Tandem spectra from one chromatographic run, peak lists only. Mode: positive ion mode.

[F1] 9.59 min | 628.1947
223.0638   0.52; 225.0431   0.23; 266.9992   0.20; 281.0506   0.27; 285.0091   0.25; 299.0630   0.34; 355.0706   1.00; 356.0719   0.30
357.0670   0.18; 371.1015   0.19

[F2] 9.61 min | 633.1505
73.0470   0.04; 223.0650   0.04; 299.0638   0.04; 355.0732   0.04; 356.0706   0.04; 357.0688   0.10; 361.0207   0.03; 631.3162   0.03
631.4485   0.05; 633.1494   1.00

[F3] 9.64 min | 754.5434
184.0738   0.26; 313.2747   0.02; 467.3715   0.02; 507.4031   0.03; 579.5356   0.02; 580.5424   0.02; 653.4743   0.04; 654.4778   0.03
751.4485   0.02; 754.5446   1.00

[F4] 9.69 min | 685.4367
184.0739   0.06; 284.8124   0.06; 391.2115   0.04; 646.6338   0.04; 682.3939   0.05; 685.4363   1.00

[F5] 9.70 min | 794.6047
86.0989   0.03; 146.9828   0.12; 184.0740   1.00; 185.0757   0.07; 186.0764   0.03; 307.3010   0.05; 606.5543   0.09; 735.5297   0.19
736.5515   0.09; 794.6060   0.13

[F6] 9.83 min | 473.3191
81.0701   0.06; 153.0036   0.07; 162.9098   0.05; 249.0658   0.15; 305.1286   0.43; 306.1275   0.06; 361.1933   1.00; 362.1963   0.27
417.2590   0.11; 471.3202   0.08

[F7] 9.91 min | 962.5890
521.3059   0.01; 681.3459   0.08; 682.3488   0.03; 683.3609   0.08; 684.3729   0.03; 794.6046   0.01; 799.5389   0.01; 800.5215   0.01
962.5883   1.00

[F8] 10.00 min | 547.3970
190.9038   0.06; 235.1314   0.16; 296.3291   0.05; 298.3473   0.26; 494.0069   0.06; 528.4764   0.07; 544.3867   0.06; 545.3933   0.12
545.4614   0.06; 547.3995   1.00

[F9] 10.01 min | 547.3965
197.0780   0.06; 235.1312   0.15; 282.2787   0.12; 296.2610   0.08; 298.3442   0.16; 299.3559   0.07; 313.2752   0.09; 528.4769   0.08
545.4147   0.08; 547.3969   1.00

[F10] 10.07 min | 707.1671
299.0661   0.03; 355.0747   0.02; 356.0721   0.04; 357.0701   0.04; 358.0700   0.02; 371.1027   0.02; 431.0881   0.03; 467.3717   0.03
507.4024   0.02; 707.1680   1.00

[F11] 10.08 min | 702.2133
223.0646   0.51; 266.9989   0.26; 281.0511   0.30; 299.0620   0.41; 341.0188   0.26; 355.0698   1.00; 356.0718   0.32; 359.0290   0.32
371.1014   0.33; 429.0885   0.25

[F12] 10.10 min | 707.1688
225.0452   0.02; 283.0457   0.02; 285.0101   0.02; 299.0623   0.03; 355.0704   0.03; 357.0670   0.05; 431.0834   0.02; 467.3698   0.03
507.4119   0.04; 707.1674   1.00

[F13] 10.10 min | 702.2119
223.0659   0.35; 266.9975   0.17; 281.0504   0.25; 285.0070   0.18; 299.0639   0.23; 355.0713   1.00; 356.0739   0.25; 359.0309   0.33
361.0308   0.20; 429.0900   0.21

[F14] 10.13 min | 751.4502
120.9680   0.08; 184.0743   0.11; 284.8132   0.09; 635.4657   0.15; 653.4758   0.12; 654.4912   0.08; 709.3773   1.00; 710.3843   0.53
711.3808   0.73; 712.3809   0.13

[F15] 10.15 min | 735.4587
120.9664   0.13; 184.0741   0.28; 284.8147   0.11; 597.4920   0.50; 598.4927   0.12; 619.4718   1.00; 620.4755   0.31; 637.4779   0.11
717.4502   0.55; 718.4503   0.29

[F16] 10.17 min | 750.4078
184.0739   0.33; 577.5182   0.05; 579.5391   0.07; 635.4578   0.07; 636.4782   0.05; 653.4741   0.09; 709.3793   1.00; 710.3856   0.54
711.3826   0.61; 712.3834   0.31

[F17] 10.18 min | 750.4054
184.0743   0.19; 185.0779   0.05; 313.2757   0.05; 361.2692   0.03; 579.5286   0.09; 709.3793   1.00; 710.3837   0.42; 711.3808   0.47
712.3781   0.17; 713.3871   0.03

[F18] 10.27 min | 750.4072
184.0740   0.13; 579.5331   0.03; 693.3483   0.02; 709.3799   1.00; 710.3851   0.53; 711.3815   0.54; 712.3835   0.19; 713.3876   0.04

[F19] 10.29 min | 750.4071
184.0743   0.10; 579.5373   0.03; 580.5353   0.03; 709.3818   1.00; 710.3830   0.52; 711.3810   0.58; 712.3838   0.18; 713.3876   0.03

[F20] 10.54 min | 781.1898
184.0729   0.04; 299.0622   0.04; 301.0596   0.04; 355.0698   0.12; 356.0699   0.06; 357.0664   0.09; 359.0266   0.04; 373.1022   0.04
431.0874   0.03; 781.1878   1.00

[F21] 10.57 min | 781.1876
184.0732   0.13; 223.0671   0.08; 299.0635   0.09; 301.0586   0.05; 355.0693   0.13; 356.0720   0.10; 357.0670   0.14; 359.0298   0.05
372.0985   0.06; 781.1861   1.00

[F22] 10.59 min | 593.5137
95.0866   0.14; 109.1023   0.08; 245.2246   0.10; 263.2382   0.10; 310.3129   0.12; 313.2736   1.00; 314.2776   0.23; 337.2742   0.59
338.2771   0.12; 575.5051   0.22

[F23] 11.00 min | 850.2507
223.0652   0.24; 299.0624   0.21; 355.0705   1.00; 356.0705   0.38; 357.0667   0.23; 359.0280   0.19; 371.1018   0.44; 372.1014   0.17
429.0874   0.28; 445.1194   0.17

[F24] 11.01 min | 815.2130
149.0450   0.24; 221.0834   0.33; 239.0950   0.23; 266.9986   0.18; 281.0519   0.34; 299.0623   0.35; 355.0697   1.00; 356.0720   0.33
357.0680   0.21; 359.0283   0.23

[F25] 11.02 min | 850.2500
223.0640   0.25; 285.0105   0.17; 299.0621   0.28; 341.0193   0.16; 355.0705   1.00; 356.0713   0.31; 357.0681   0.15; 359.0284   0.23
371.1003   0.28; 429.0905   0.22

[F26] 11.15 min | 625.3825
393.9709   0.03; 413.9771   0.02; 455.9863   0.03; 475.9930   0.03; 477.9898   0.05; 540.0057   0.12; 541.0085   0.02; 558.0161   0.04
622.0283   1.00; 623.0313   0.28

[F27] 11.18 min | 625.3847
393.9706   0.03; 455.9888   0.02; 475.9944   0.03; 477.9899   0.05; 540.0061   0.12; 541.0087   0.02; 558.0165   0.04; 622.0285   1.00
623.0312   0.27

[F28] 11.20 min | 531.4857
185.0428   0.04; 237.1097   0.04; 318.7954   0.04; 365.1036   0.21; 366.1099   0.04; 408.7903   0.05; 528.3964   0.07; 529.3638   0.06
529.4146   0.07; 531.4844   1.00

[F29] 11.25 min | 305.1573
146.0980   0.05; 234.8979   0.10; 244.8882   0.05; 303.1411   0.14; 305.1578   1.00

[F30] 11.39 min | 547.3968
91.0561   0.19; 115.9645   0.36; 193.0115   0.35; 209.0784   0.19; 305.1383   1.00; 306.1408   0.31; 494.0046   0.51; 544.3956   0.51
545.3843   0.83; 547.3914   0.21

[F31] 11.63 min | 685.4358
103.0138   0.04; 255.1210   0.06; 683.3934   0.05; 685.4332   1.00

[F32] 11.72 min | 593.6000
309.3256   0.23; 310.3135   1.00; 311.3131   0.27; 327.3381   0.26; 328.3380   0.10; 338.3420   0.07; 365.1060   0.06; 590.3906   0.03
593.5997   0.04

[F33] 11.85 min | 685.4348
685.4359   1.00

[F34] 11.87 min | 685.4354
685.4354   1.00

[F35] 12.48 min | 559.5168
123.0446   0.06; 181.0836   0.13; 237.1180   0.06; 255.1326   0.06; 279.1212   0.05; 365.1058   0.07; 557.4932   0.05; 559.5164   1.00

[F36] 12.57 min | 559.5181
158.9707   0.06; 197.0816   0.08; 211.0941   0.08; 556.4169   0.07; 559.5179   1.00

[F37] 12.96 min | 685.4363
303.1270   0.05; 683.4257   0.09; 685.4326   1.00

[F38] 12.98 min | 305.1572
167.9929   0.05; 303.1399   0.18; 305.1574   1.00

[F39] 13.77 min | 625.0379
393.9708   0.02; 455.9876   0.02; 475.9937   0.02; 477.9900   0.04; 540.0060   0.11; 558.0165   0.04; 622.0287   1.00; 623.0316   0.18

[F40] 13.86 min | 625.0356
393.9703   0.02; 455.9883   0.02; 475.9942   0.02; 477.9901   0.04; 540.0060   0.11; 558.0171   0.03; 622.0286   1.00; 623.0319   0.18

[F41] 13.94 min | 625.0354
393.9709   0.03; 455.9871   0.02; 475.9944   0.02; 477.9895   0.04; 540.0062   0.12; 558.0170   0.04; 622.0288   1.00; 623.0318   0.18

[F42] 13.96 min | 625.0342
393.9720   0.02; 455.9872   0.02; 475.9939   0.02; 477.9890   0.04; 540.0067   0.11; 558.0162   0.04; 622.0292   1.00; 623.0322   0.19

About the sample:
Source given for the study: food metagenome
Instrument: maXis
Preparation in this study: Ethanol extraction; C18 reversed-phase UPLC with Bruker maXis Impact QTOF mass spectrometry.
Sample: method: C18 RP-UPLC, Bruker maXis Impact QTOF; material: food; extract: ethanol
Title: ONR - Human Diet - QTOF
